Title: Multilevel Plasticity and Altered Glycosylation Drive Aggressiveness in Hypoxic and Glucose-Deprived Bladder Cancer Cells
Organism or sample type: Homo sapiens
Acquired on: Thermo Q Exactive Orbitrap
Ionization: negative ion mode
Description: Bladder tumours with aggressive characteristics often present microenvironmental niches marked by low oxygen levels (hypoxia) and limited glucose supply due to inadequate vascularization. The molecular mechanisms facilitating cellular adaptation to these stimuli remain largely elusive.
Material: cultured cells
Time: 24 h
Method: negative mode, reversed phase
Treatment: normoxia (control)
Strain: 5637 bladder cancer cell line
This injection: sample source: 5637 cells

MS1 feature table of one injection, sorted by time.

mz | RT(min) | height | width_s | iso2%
101.924 | 2.83 | 7.6e4 | 26 | -
190.943 | 2.83 | 7.5e4 | 47 | -
146.948 | 2.83 | 7.5e4 | 47 | -
150.993 | 2.83 | 7.4e4 | 51 | -
205.916 | 2.83 | 7.2e4 | 13 | -
138.859 | 2.83 | 7.2e4 | 56 | -
384.848 | 2.83 | 6.2e4 | 8 | -
229.959 | 2.85 | 2.7e5 | 197 | -
261.135 | 2.85 | 1.7e5 | 5 | -
316.825 | 2.85 | 8.7e4 | 93 | -
296.831 | 2.85 | 8.0e4 | 12 | -
125.872 | 2.85 | 7.9e4 | 9 | -
310.903 | 2.85 | 7.3e4 | 14 | -
308.935 | 2.85 | 7.1e4 | 14 | -
305.918 | 2.85 | 6.5e4 | 16 | -
231.932 | 2.88 | 3.0e5 | 297 | -
178.990 | 2.88 | 1.7e5 | 64 | -
178.969 | 2.88 | 1.4e5 | 72 | -
175.097 | 2.88 | 1.1e5 | 18 | -
187.852 | 2.88 | 9.4e4 | 43 | -
378.846 | 2.88 | 9.4e4 | 76 | -
149.024 | 2.88 | 8.9e4 | 13 | -
168.989 | 2.88 | 7.9e4 | 13 | -
518.833 | 2.88 | 7.3e4 | 38 | -
163.040 | 2.88 | 6.7e4 | 22 | -
165.055 | 2.90 | 7.1e5 | 5 | -
210.962 | 2.90 | 2.7e5 | 163 | -
127.076 | 2.90 | 2.2e5 | 9 | -
135.044 | 2.90 | 1.9e5 | 26 | -
230.964 | 2.90 | 1.2e5 | 174 | -
270.992 | 2.90 | 1.1e5 | 8 | -
120.898 | 2.90 | 8.2e4 | 58 | -
80.974 | 2.90 | 7.7e4 | 79 | -
172.142 | 2.90 | 7.3e4 | 26 | -
316.816 | 2.90 | 7.2e4 | 24 | -
307.113 | 2.92 | 2.8e5 | 9 | -
124.885 | 2.92 | 9.3e4 | 64 | -
240.830 | 2.92 | 7.4e4 | 59 | -
182.967 | 2.92 | 7.3e4 | 8 | -
168.931 | 2.92 | 6.7e4 | 42 | -
460.178 | 2.94 | 1.8e5 | 5 | -
296.841 | 2.94 | 9.3e4 | 33 | -
201.113 | 2.94 | 8.8e4 | 12 | -
324.792 | 2.94 | 7.6e4 | 17 | -
178.920 | 2.94 | 7.3e4 | 14 | -
139.977 | 2.94 | 5.8e4 | 27 | -
167.973 | 2.96 | 3.8e5 | 192 | -
290.804 | 2.96 | 8.4e4 | 26 | -
283.876 | 2.96 | 6.9e4 | 18 | -
418.896 | 2.96 | 6.5e4 | 10 | -
396.839 | 2.99 | 1.5e5 | 150 | -
326.843 | 2.99 | 6.8e4 | 12 | -
392.847 | 2.99 | 6.6e4 | 7 | -
252.947 | 3.01 | 6.0e5 | 199 | -
136.871 | 3.01 | 1.2e5 | 109 | -
287.046 | 3.01 | 7.6e4 | 10 | -
212.958 | 3.01 | 7.1e4 | 17 | -
309.868 | 3.01 | 6.8e4 | 17 | -
148.942 | 3.01 | 6.4e4 | 20 | -
278.903 | 3.03 | 3.5e5 | 169 | -
424.785 | 3.03 | 7.4e4 | 22 | -
360.841 | 3.03 | 7.2e4 | 8 | -
165.040 | 3.03 | 7.1e4 | 10 | -
144.110 | 3.03 | 6.8e4 | 22 | -
264.964 | 3.03 | 6.4e4 | 14 | -
103.039 | 3.05 | 1.0e5 | 34 | -
218.931 | 3.05 | 8.5e4 | 86 | -
300.891 | 3.07 | 4.1e5 | 187 | -
287.799 | 3.07 | 2.5e5 | 203 | -
242.876 | 3.07 | 1.1e5 | 183 | -
214.891 | 3.07 | 1.1e5 | 20 | -
303.018 | 3.07 | 1.0e5 | 17 | -
178.924 | 3.07 | 7.6e4 | 44 | -
307.938 | 3.07 | 7.2e4 | 38 | -
210.950 | 3.10 | 6.6e5 | 208 | -
200.965 | 3.10 | 3.9e5 | 191 | -
106.992 | 3.10 | 3.7e5 | 204 | -
189.113 | 3.10 | 2.9e5 | 10 | -
245.951 | 3.10 | 1.9e5 | 191 | -
296.948 | 3.10 | 1.1e5 | 110 | -
277.916 | 3.10 | 9.8e4 | 166 | -
258.953 | 3.10 | 7.6e4 | 29 | -
121.906 | 3.10 | 7.6e4 | 10 | -
289.887 | 3.10 | 6.8e4 | 18 | -
224.951 | 3.10 | 6.7e4 | 27 | -
154.087 | 3.12 | 4.0e5 | 9 | -
315.805 | 3.12 | 9.0e4 | 194 | -
294.880 | 3.12 | 6.9e4 | 16 | -
169.874 | 3.12 | 6.5e4 | 26 | -
79.956 | 3.14 | 1.2e5 | 242 | -
372.989 | 3.14 | 7.2e4 | 31 | -
118.004 | 3.14 | 6.3e4 | 8 | -
287.023 | 3.16 | 6.2e5 | 5 | -
271.051 | 3.16 | 3.4e5 | 7 | -
209.080 | 3.16 | 2.7e5 | 5 | -
275.073 | 3.16 | 2.5e5 | 5 | -
281.011 | 3.16 | 2.2e5 | 9 | -
276.994 | 3.16 | 2.0e5 | 5 | -
268.919 | 3.16 | 1.2e5 | 169 | -
253.016 | 3.16 | 7.8e4 | 5 | -
